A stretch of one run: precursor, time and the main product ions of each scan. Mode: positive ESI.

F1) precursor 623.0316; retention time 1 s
m/e,Abund (%)
269.9256,5
289.9317,8
290.9172,5
291.9275,5
331.9450,15
351.9519,10
353.9480,6
393.9647,25
413.9708,16
415.9669,15
455.9831,21
457.9803,7
475.9896,24
477.9855,41
540.0044,100
541.0060,10
558.0158,34
623.0317,82

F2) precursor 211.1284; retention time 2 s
m/e,Abund (%)
70.0357,63
72.0157,15
86.0696,17
92.9938,10
98.0339,39
114.0685,40
122.9992,15
127.0627,7
132.9833,7
135.0032,8
138.1062,88
153.0446,18
154.0534,100
155.1344,10
166.1044,12
183.1304,39
194.0974,7
211.1282,71

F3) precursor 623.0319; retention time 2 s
m/e,Abund (%)
289.9327,8
290.9167,5
331.9451,13
351.9523,10
353.9478,5
373.9571,5
393.9642,26
395.9601,5
413.9711,16
415.9672,14
455.9832,22
457.9792,7
475.9899,25
477.9857,39
540.0045,100
541.0073,9
558.0154,34
623.0318,80

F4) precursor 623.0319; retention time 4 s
m/e,Abund (%)
269.9243,6
289.9320,8
290.9160,5
329.9487,5
331.9449,14
351.9521,10
353.9476,5
393.9646,25
413.9712,16
415.9670,15
455.9829,22
457.9792,7
475.9899,25
477.9854,40
540.0038,100
541.0063,10
558.0147,33
623.0320,79

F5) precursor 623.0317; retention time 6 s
m/e,Abund (%)
269.9246,6
289.9316,7
329.9488,4
331.9446,13
333.9407,5
351.9517,10
373.9573,5
393.9643,24
413.9710,15
415.9666,14
455.9826,21
457.9792,7
475.9895,22
477.9856,39
540.0042,100
541.0060,9
558.0148,33
623.0315,83

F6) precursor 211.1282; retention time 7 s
m/e,Abund (%)
70.0360,54
86.0700,15
98.0348,29
104.9863,9
114.0672,39
123.0013,16
125.0499,6
127.0637,7
135.0012,20
138.1068,83
153.0459,11
154.0538,100
155.0611,7
155.1346,13
166.1016,9
183.1313,23
194.0973,7
211.1273,55

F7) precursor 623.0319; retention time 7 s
m/e,Abund (%)
269.9253,5
289.9319,8
331.9450,14
333.9405,5
351.9520,10
353.9485,5
373.9578,5
393.9644,25
413.9711,15
415.9666,15
455.9831,21
457.9789,6
475.9901,24
477.9848,38
540.0040,100
541.0071,9
558.0152,34
623.0319,79

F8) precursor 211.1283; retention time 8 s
m/e,Abund (%)
70.0363,71
86.0692,23
98.0342,35
104.9882,10
110.0359,8
114.0690,31
123.0001,19
127.0635,13
130.9790,9
135.0011,11
138.1059,98
139.1079,8
153.0447,14
154.0533,100
155.1340,13
183.1313,36
194.1002,8
211.1277,85

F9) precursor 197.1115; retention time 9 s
m/e,Abund (%)
70.0364,59
72.0524,13
72.9085,15
98.0348,47
98.9495,30
100.0489,9
124.0891,43
124.9958,9
132.9374,34
134.9735,9
141.1184,13
142.9328,20
150.9485,36
153.0476,23
154.0533,100
155.0602,9
169.1143,25
197.1115,34

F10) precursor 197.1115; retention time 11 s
m/e,Abund (%)
70.0365,36
70.9281,12
72.0526,19
98.0341,42
98.9497,28
100.0503,13
116.9629,13
124.0887,69
124.9945,12
132.9360,59
137.0487,9
141.1173,23
150.9485,47
153.0462,29
154.0539,100
155.0103,11
169.1143,26
197.1111,42

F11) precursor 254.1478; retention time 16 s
m/e,Abund (%)
70.0363,4
97.0499,1
98.0344,11
122.0732,4
125.0479,23
126.0517,1
154.0530,2
166.1146,4
167.0987,41
168.1017,3
193.0805,1
194.1114,12
195.0957,100
196.0988,7
197.1059,1
220.0927,1
237.1199,1
254.1476,9

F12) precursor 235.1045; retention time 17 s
m/e,Abund (%)
70.0361,5
81.0173,3
82.0252,9
83.0328,6
93.0184,6
110.0469,100
111.0497,3
121.0159,4
137.0493,3
138.0441,2
149.0506,3
154.0535,6
162.0830,15
166.0422,4
190.0794,2
207.1080,8
217.0928,8
235.1042,44

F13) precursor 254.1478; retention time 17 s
m/e,Abund (%)
70.0361,4
97.0499,2
98.0345,12
110.0468,1
122.0734,3
125.0480,25
126.0506,1
150.0713,1
154.0529,2
166.1144,3
167.0987,39
168.1019,2
194.1116,10
195.0957,100
196.0987,8
197.1071,2
237.1194,1
254.1477,8

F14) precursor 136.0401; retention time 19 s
m/e,Abund (%)
64.9835,2
66.9997,2
82.0122,1
91.9980,21
94.0144,6
109.0268,5
119.0119,100
120.0142,5
136.0399,44

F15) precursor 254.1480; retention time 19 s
m/e,Abund (%)
70.0364,9
83.0325,2
84.0531,12
86.0693,3
98.0344,15
110.0467,7
122.0745,4
125.0478,25
129.0807,7
130.0658,2
154.0529,3
164.0982,2
166.1124,3
167.0988,47
194.1113,14
195.0956,100
196.0992,6
254.1483,9

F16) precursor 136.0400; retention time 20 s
m/e,Abund (%)
64.9845,2
67.0000,2
82.0136,1
91.9981,24
94.0139,7
109.0266,5
119.0120,100
120.0144,5
136.0403,41

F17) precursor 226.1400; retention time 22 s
m/e,Abund (%)
70.0361,15
84.0537,13
97.0504,1
98.0340,5
112.0514,7
125.0481,100
126.0526,5
127.0632,2
136.0900,5
138.1067,2
153.0458,9
154.0534,58
155.0575,3
181.1155,17
209.1125,89
210.1159,5
211.1257,2
226.1402,5

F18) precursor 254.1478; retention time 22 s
m/e,Abund (%)
70.0363,4
97.0500,2
98.0344,15
99.0406,1
112.0624,1
122.0734,4
125.0481,25
126.0521,1
154.0535,2
166.1145,6
167.0987,52
168.1021,4
194.1116,19
195.0957,100
196.0992,7
220.0921,2
237.1204,2
254.1476,9

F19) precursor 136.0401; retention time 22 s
m/e,Abund (%)
64.9837,3
66.9997,3
76.9859,2
82.0119,1
91.0275,3
91.9981,31
94.0129,4
95.0216,1
107.0241,2
109.0259,7
119.0117,100
120.0149,6
121.0411,2
136.0399,41

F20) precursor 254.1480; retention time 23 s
m/e,Abund (%)
70.0364,5
97.0504,2
98.0344,17
99.0396,1
122.0734,5
125.0482,29
126.0516,2
153.0457,1
154.0534,3
166.1145,5
167.0988,54
168.1019,4
194.1117,16
195.0958,100
196.0991,7
220.0926,2
237.1196,1
254.1479,8

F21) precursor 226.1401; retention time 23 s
m/e,Abund (%)
70.0363,18
84.0536,19
98.0341,5
99.0658,7
112.0516,10
113.0107,5
125.0479,100
127.0641,10
136.0901,5
138.1063,8
153.0457,10
154.0536,59
181.1150,17
183.1313,6
209.1124,82
210.1165,5
211.1282,11
226.1394,4

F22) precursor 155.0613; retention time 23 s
m/e,Abund (%)
70.0362,78
71.0383,2
80.0222,3
82.0376,49
83.0450,5
85.0125,15
98.0344,8
99.0659,14
110.0369,5
114.0198,3
125.0476,3
127.0639,43
128.0675,3
136.0533,2
138.0330,3
148.9931,2
153.0454,6
155.0614,100

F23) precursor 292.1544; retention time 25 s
m/e,Abund (%)
70.0360,11
84.0537,47
85.0125,16
107.0248,78
110.0464,28
112.0526,15
119.0249,11
120.0571,20
129.0801,18
135.0460,11
136.0541,100
141.0817,11
146.0397,26
163.0665,11
169.0782,18
202.1059,21
247.1302,23
275.1261,54

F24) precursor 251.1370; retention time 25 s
m/e,Abund (%)
70.0362,3
98.0345,10
110.0469,12
122.0735,3
125.0481,21
154.0534,2
166.0418,1
166.1146,2
167.0988,31
168.1019,2
178.1156,4
194.1116,6
195.0958,100
196.0991,4
251.1368,2

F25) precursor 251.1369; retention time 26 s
m/e,Abund (%)
70.0361,4
93.0186,1
97.0502,1
98.0345,9
110.0469,17
122.0733,3
125.0481,21
154.0535,3
166.0418,2
166.1147,2
167.0988,31
168.1016,1
178.1156,5
194.1116,6
195.0958,100
196.0990,4
223.1398,1
251.1369,3

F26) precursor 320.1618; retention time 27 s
m/e,Abund (%)
85.0125,4
98.0342,15
107.0247,11
112.0624,3
127.0641,3
134.0378,8
136.0536,16
146.0396,5
155.0614,11
188.0885,9
216.0863,21
233.1138,52
234.1168,6
260.1265,3
261.1106,100
262.1137,12
303.1342,6
320.1616,21

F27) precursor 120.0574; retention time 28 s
m/e,Abund (%)
77.0100,40
78.0148,5
81.0067,3
91.0277,43
92.0320,5
95.0243,12
102.0201,12
103.0292,100
104.0328,4
105.0194,4
118.0410,11
120.0560,8

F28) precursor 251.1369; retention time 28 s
m/e,Abund (%)
70.0360,5
83.0333,3
86.0695,2
93.0185,3
98.0344,10
110.0470,39
122.0737,4
125.0481,21
136.0536,3
154.0540,3
166.0418,3
167.0989,32
178.1154,11
194.1125,5
195.0958,100
196.0993,4
223.1402,2
251.1362,6

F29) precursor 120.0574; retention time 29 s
m/e,Abund (%)
65.0090,6
77.0103,49
81.0057,6
91.0281,67
95.0233,6
102.0221,8
103.0289,100
104.0337,14
105.0215,13
106.0226,3
118.0423,14
120.0576,22

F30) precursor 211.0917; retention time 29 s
m/e,Abund (%)
68.0203,10
70.0363,36
84.0179,3
86.0329,33
96.0182,5
98.0345,70
110.0468,3
114.0311,78
118.0406,5
134.0376,9
137.0862,3
138.1064,4
146.0391,7
154.0548,5
165.0824,14
167.0999,3
193.0797,5
211.0915,100

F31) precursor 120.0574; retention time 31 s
m/e,Abund (%)
65.0104,5
77.0107,29
91.0280,47
92.0298,4
93.0312,6
95.0234,16
96.0265,5
102.0207,7
103.0289,100
104.0335,15
105.0199,14
118.0411,9
120.0572,12

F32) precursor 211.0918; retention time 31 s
m/e,Abund (%)
68.0200,9
70.0362,33
84.0170,3
84.0541,3
86.0329,33
96.0189,2
98.0346,68
114.0310,82
120.0216,3
134.0383,4
138.1072,4
146.0394,6
154.0534,4
165.0832,3
168.0374,3
170.0517,3
183.1294,2
211.0915,100

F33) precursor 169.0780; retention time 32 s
m/e,Abund (%)
70.0362,100
71.0398,4
72.0156,20
92.0312,3
94.0459,3
96.0549,22
98.0345,26
103.0290,11
104.0326,24
120.0572,10
121.0607,23
124.0527,6
134.0387,8
141.0807,10
152.0507,5
154.0533,5
167.0639,2
169.0781,40

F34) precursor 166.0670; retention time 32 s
m/e,Abund (%)
70.0362,10
77.0106,6
79.0267,6
91.0276,11
93.0435,7
95.0232,3
96.0547,3
98.0344,4
102.0215,2
103.0292,100
104.0325,5
105.0198,3
107.0238,2
118.0418,3
119.0488,3
120.0575,99
121.0601,6
141.0807,2

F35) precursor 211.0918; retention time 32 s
m/e,Abund (%)
68.0198,9
70.0363,37
72.0160,3
84.0182,4
86.0332,36
98.0343,80
110.0467,3
114.0310,93
124.0543,3
125.0484,7
138.1052,8
152.0492,5
154.0536,10
167.0980,5
168.0363,4
181.0800,3
183.1325,5
211.0916,100

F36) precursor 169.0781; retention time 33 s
m/e,Abund (%)
68.0193,3
70.0363,100
71.0395,4
72.0157,21
96.0546,24
98.0347,31
103.0290,3
104.0324,5
121.0597,5
124.0523,7
134.0374,10
139.0651,2
141.0807,10
152.0505,6
153.0458,3
154.0532,6
167.0614,4
169.0779,45

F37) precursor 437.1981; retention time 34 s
m/e,Abund (%)
70.0361,22
110.0466,4
115.0632,5
127.0639,8
129.0800,5
136.0541,82
137.0572,9
147.0553,4
155.0614,7
169.1144,4
181.0783,3
203.0860,100
204.0889,10
207.0965,22
209.0762,5
212.1232,9
244.1156,5
269.1489,4

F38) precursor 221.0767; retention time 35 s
m/e,Abund (%)
70.0364,6
98.9498,13
103.0291,9
104.0251,4
107.0247,29
110.0466,9
115.0290,5
116.9621,5
120.0574,29
130.0426,100
131.0452,6
132.0223,96
133.0252,6
148.9921,4
157.0555,35
158.0401,93
159.0454,5
175.0676,18

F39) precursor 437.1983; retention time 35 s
m/e,Abund (%)
70.0363,20
115.0632,4
116.0470,2
127.0639,6
129.0797,3
136.0538,77
137.0573,9
141.0810,2
155.0618,7
169.0773,2
203.0861,100
204.0895,10
207.0963,21
208.0985,3
209.0761,2
212.1243,6
226.1035,2
269.1487,2

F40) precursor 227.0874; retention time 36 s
m/e,Abund (%)
70.0361,30
84.0170,24
84.0535,9
86.0703,3
98.0354,4
103.0284,4
110.0462,6
120.0573,8
121.0583,3
125.0478,38
135.0017,3
136.0543,3
151.0690,3
153.0817,9
169.0791,3
181.0786,100
182.0826,6
209.0754,15

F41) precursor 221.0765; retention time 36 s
m/e,Abund (%)
70.0365,10
86.0695,6
98.9501,25
103.0291,33
104.0266,6
107.0242,12
110.0472,22
116.9625,7
120.0574,97
121.0612,11
130.0426,96
132.0221,100
134.9747,6
136.0529,7
157.0563,29
158.0397,96
159.0420,8
175.0680,22

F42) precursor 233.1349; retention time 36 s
m/e,Abund (%)
70.0361,22
74.0317,17
84.0177,9
84.0536,24
86.0690,18
91.0279,21
103.0298,25
107.0246,100
110.0484,30
111.0308,25
119.0250,20
120.0576,51
121.0419,12
129.0439,12
132.0579,11
136.0538,60
144.0593,8
159.0721,10

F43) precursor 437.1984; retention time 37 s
m/e,Abund (%)
70.0361,22
110.0470,2
115.0628,3
116.0464,2
119.0258,2
127.0638,5
136.0538,88
137.0571,10
155.0613,5
156.0574,2
169.1147,2
185.0751,2
203.0861,100
204.0895,9
207.0965,23
208.0982,3
212.1232,6
269.1487,3

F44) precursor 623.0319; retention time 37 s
m/e,Abund (%)
269.9253,5
287.9359,4
289.9321,7
329.9497,5
331.9442,12
351.9513,9
353.9467,5
393.9637,24
413.9713,14
415.9670,14
455.9832,21
457.9782,6
475.9898,24
477.9850,37
540.0038,100
541.0066,9
558.0153,35
623.0316,87

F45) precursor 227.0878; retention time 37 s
m/e,Abund (%)
70.0362,35
84.0172,26
84.0539,12
98.0343,4
107.0244,4
110.0475,9
120.0567,14
124.9961,6
125.0480,28
129.0801,4
130.9787,4
135.0011,5
136.0531,6
148.9918,4
153.0830,6
181.0787,100
182.0830,8
209.0756,13

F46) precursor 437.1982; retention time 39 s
m/e,Abund (%)
70.0362,19
110.0469,6
115.0629,5
127.0644,7
129.0795,3
136.0540,85
137.0567,10
155.0615,7
156.0569,7
169.1152,3
201.1066,3
203.0859,100
204.0893,10
207.0963,20
208.1000,4
212.1240,9
235.0945,3
269.1497,5

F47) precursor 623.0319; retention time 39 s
m/e,Abund (%)
269.9247,5
289.9319,7
329.9481,4
331.9451,12
333.9404,4
351.9519,10
353.9474,5
393.9639,22
413.9711,14
415.9666,13
455.9825,21
457.9807,6
475.9893,20
477.9852,37
540.0043,100
541.0057,10
558.0154,30
623.0316,84

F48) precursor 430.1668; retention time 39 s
m/e,Abund (%)
70.0356,5
110.0467,50
111.0501,4
129.0799,3
136.0540,5
166.0419,10
171.0575,3
176.0632,47
177.0661,7
204.0604,9
217.1018,8
221.0881,100
222.0909,15
249.0847,39
250.0880,5
267.0967,4
319.1296,3
430.1664,6

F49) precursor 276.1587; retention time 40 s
m/e,Abund (%)
84.0539,28
91.0278,80
103.0292,7
112.0519,19
113.0105,17
120.0575,100
121.0608,7
130.0427,21
136.0542,14
147.0709,15
168.0704,10
175.0679,83
186.1100,44
203.0650,13
214.1076,10
231.1344,40
259.1311,78
276.1581,9

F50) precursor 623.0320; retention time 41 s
m/e,Abund (%)
269.9248,5
289.9317,8
291.9279,5
331.9449,14
351.9523,9
353.9471,6
393.9643,22
395.9609,4
413.9701,15
415.9668,13
455.9829,21
457.9774,7
475.9892,23
477.9858,38
540.0040,100
541.0054,9
558.0146,34
623.0314,88

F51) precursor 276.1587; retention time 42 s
m/e,Abund (%)
84.0538,28
91.0278,76
103.0285,7
112.0513,20
113.0106,16
120.0574,100
130.0428,21
146.0386,7
147.0708,14
168.0700,10
175.0681,76
186.1100,44
203.0655,11
214.1069,11
231.1342,40
259.1311,73
260.1350,8
276.1576,7

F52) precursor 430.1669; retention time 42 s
m/e,Abund (%)
70.0362,2
84.0173,2
110.0468,47
111.0499,3
129.0795,3
136.0539,4
166.0418,10
171.0579,2
176.0637,45
177.0655,5
204.0607,9
221.0877,100
222.0906,14
249.0846,38
250.0886,5
267.0964,3
319.1305,3
430.1655,6

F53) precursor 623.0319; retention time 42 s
m/e,Abund (%)
189.0692,5
269.9248,4
289.9321,8
331.9448,13
351.9517,8
353.9478,5
373.9578,4
393.9639,23
413.9707,15
415.9662,13
455.9829,20
457.9792,6
475.9899,21
477.9851,38
540.0035,100
541.0068,9
558.0146,31
623.0312,82

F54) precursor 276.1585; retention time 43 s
m/e,Abund (%)
84.0537,32
91.0277,76
103.0297,6
112.0515,18
113.0110,15
120.0574,100
121.0608,7
130.0427,21
147.0712,12
168.0699,7
175.0681,73
176.0704,7
186.1103,34
203.0649,10
214.1074,9
231.1343,33
259.1306,67
276.1580,6

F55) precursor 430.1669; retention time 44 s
m/e,Abund (%)
70.0360,3
110.0469,52
111.0498,3
129.0797,3
136.0542,4
166.0419,9
171.0576,4
176.0634,46
177.0667,7
188.0536,6
204.0612,9
221.0881,100
222.0906,15
249.0842,39
250.0874,6
267.0952,3
319.1305,4
430.1667,5

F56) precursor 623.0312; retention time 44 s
m/e,Abund (%)
125.9685,5
189.0686,5
287.9364,5
289.9319,7
291.9280,5
331.9448,14
351.9517,10
393.9639,23
413.9707,15
415.9667,14
455.9830,21
457.9781,5
475.9902,23
477.9859,38
540.0037,100
541.0056,10
558.0149,32
623.0309,89

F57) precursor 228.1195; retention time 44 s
m/e,Abund (%)
69.0410,3
70.0359,5
73.0102,2
84.0543,4
85.0125,27
86.0693,13
96.0550,13
113.0108,12
113.0832,67
114.0863,2
115.0628,2
116.0464,2
124.0533,4
130.9788,2
141.0810,100
142.0846,4
169.0774,14
211.0918,12

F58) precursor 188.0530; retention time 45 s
m/e,Abund (%)
91.0279,26
103.0298,2
115.0305,48
116.0361,8
117.0346,22
118.0416,100
119.0451,6
127.0315,2
128.0278,2
141.0359,2
142.0438,27
143.0517,76
144.0589,24
145.0611,2
146.0390,25
147.0419,2
155.0403,2
170.0411,9

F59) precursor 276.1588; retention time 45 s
m/e,Abund (%)
84.0540,30
91.0278,75
103.0291,9
110.0463,11
112.0519,23
113.0102,15
120.0574,100
121.0607,9
129.0796,14
130.0420,20
147.0706,12
168.0696,9
175.0676,75
186.1100,37
203.0655,12
214.1075,10
231.1343,34
259.1312,59

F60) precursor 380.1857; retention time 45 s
m/e,Abund (%)
84.0169,5
86.0693,14
93.0191,2
95.0344,3
110.0469,97
111.0495,7
129.0429,3
129.0794,3
136.0530,3
141.0441,3
146.0389,3
156.0566,100
157.0598,8
188.0532,5
197.1114,20
198.1147,2
269.1477,3
380.1846,14

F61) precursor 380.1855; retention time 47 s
m/e,Abund (%)
83.0334,2
84.0172,4
86.0695,12
95.0348,4
110.0469,90
111.0497,6
129.0424,2
129.0806,3
141.0453,2
146.0383,2
156.0565,100
157.0594,7
166.0422,2
188.0528,5
197.1112,19
198.1135,3
269.1483,4
380.1850,13

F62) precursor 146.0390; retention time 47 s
m/e,Abund (%)
65.0092,3
89.0120,8
90.0204,4
91.0277,100
92.0315,5
103.0293,2
115.0305,22
116.0350,8
117.0339,81
118.0413,60
119.0445,2
127.0311,3
128.0275,4
129.0345,2
142.0440,5
143.0516,28
144.0588,26
146.0396,2

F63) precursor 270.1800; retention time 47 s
m/e,Abund (%)
70.0358,2
85.0125,2
86.0698,5
98.0343,25
99.0378,2
110.0367,4
113.0837,7
138.1060,12
141.0808,12
155.0612,3
166.1033,16
182.1463,2
183.1313,76
184.1343,7
211.1280,100
212.1307,8
253.1523,5
270.1796,14

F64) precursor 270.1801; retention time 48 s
m/e,Abund (%)
70.0358,2
86.0697,4
98.0343,26
110.0361,5
113.0830,7
138.1059,14
141.0809,14
155.0621,2
165.1202,2
166.1033,15
182.1463,3
183.1312,78
184.1343,7
210.1435,2
211.1281,100
212.1312,8
253.1522,5
270.1800,15

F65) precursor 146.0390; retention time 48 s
m/e,Abund (%)
65.0091,5
89.0125,6
90.0194,7
91.0276,100
92.0310,5
102.0216,2
103.0293,3
115.0304,21
116.0349,9
117.0338,82
118.0411,56
119.0443,3
127.0316,4
128.0281,4
142.0431,5
143.0516,30
144.0590,24
146.0415,2

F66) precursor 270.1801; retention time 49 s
m/e,Abund (%)
70.0363,2
86.0693,5
98.0344,28
110.0365,4
112.0621,2
113.0833,8
138.1060,13
141.0808,14
165.1194,3
166.1034,15
182.1465,3
183.1312,79
184.1344,7
210.1428,2
211.1283,100
212.1312,8
253.1520,4
270.1798,15

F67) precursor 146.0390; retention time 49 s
m/e,Abund (%)
65.0088,5
89.0114,7
90.0192,8
91.0278,100
92.0320,5
103.0292,3
115.0303,23
116.0332,6
117.0340,84
118.0412,63
119.0441,3
127.0322,3
128.0282,5
129.0301,1
142.0428,6
143.0518,31
144.0590,26
146.0388,2

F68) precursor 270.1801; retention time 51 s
m/e,Abund (%)
86.0694,5
98.0344,28
99.0382,2
110.0358,5
112.0623,2
113.0101,2
113.0833,8
138.1059,13
141.0810,14
165.1188,3
166.1031,15
183.1312,81
184.1344,8
210.1433,2
211.1280,100
212.1311,9
253.1521,5
270.1801,14

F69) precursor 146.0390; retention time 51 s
m/e,Abund (%)
65.0088,4
89.0119,10
90.0191,8
91.0279,100
92.0308,5
103.0284,3
115.0302,25
116.0328,6
117.0338,93
118.0411,62
119.0446,2
127.0326,4
128.0274,4
129.0322,3
142.0432,8
143.0518,32
144.0586,28
146.0427,3

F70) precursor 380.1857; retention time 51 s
m/e,Abund (%)
84.0169,5
86.0696,13
95.0347,3
110.0469,98
111.0495,7
127.0634,2
129.0430,2
129.0794,3
141.0447,3
146.0403,2
156.0565,100
157.0592,8
188.0532,3
197.1114,18
198.1139,2
251.1354,2
269.1478,3
380.1866,15

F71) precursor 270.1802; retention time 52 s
m/e,Abund (%)
70.0360,2
86.0695,6
98.0345,31
110.0361,6
113.0835,9
138.1061,14
141.0808,16
155.0609,3
165.1198,2
166.1039,16
182.1468,3
183.1314,83
184.1347,6
210.1440,2
211.1282,100
212.1313,9
253.1521,4
270.1800,14

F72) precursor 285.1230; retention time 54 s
m/e,Abund (%)
70.0365,6
82.0258,8
83.0326,7
84.0536,5
93.0185,5
103.0300,4
110.0469,100
111.0500,6
120.0575,46
130.0424,5
130.9793,9
148.9923,6
166.0420,7
167.0031,4
212.1021,38
257.1264,11
268.0949,6
285.1229,21

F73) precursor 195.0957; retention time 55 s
m/e,Abund (%)
70.0364,31
72.9081,1
84.0550,2
90.9215,1
92.9935,2
98.0344,100
99.0375,4
103.0297,2
120.0573,3
121.0538,2
124.0889,2
132.9370,2
150.9487,3
151.1031,2
153.0451,1
154.0539,6
169.1142,2
195.0953,39

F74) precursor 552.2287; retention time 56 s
m/e,Abund (%)
70.0362,7
119.0262,2
127.0637,3
129.0800,3
136.0538,78
137.0570,8
141.0443,2
155.0619,4
159.0567,12
185.0748,3
187.0541,6
189.0701,3
203.0860,100
204.0895,15
212.1226,3
261.1094,2
350.1246,2
366.1580,6

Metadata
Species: Staphylococcus sp.
Acquired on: impact HD
Setting: human skin isolate
Material: culture extract of skin isolate
Extract: SPE HLB, 100% MeOH elution
Medium: TSB
Data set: Human Skin Microbiome Isolates
Repository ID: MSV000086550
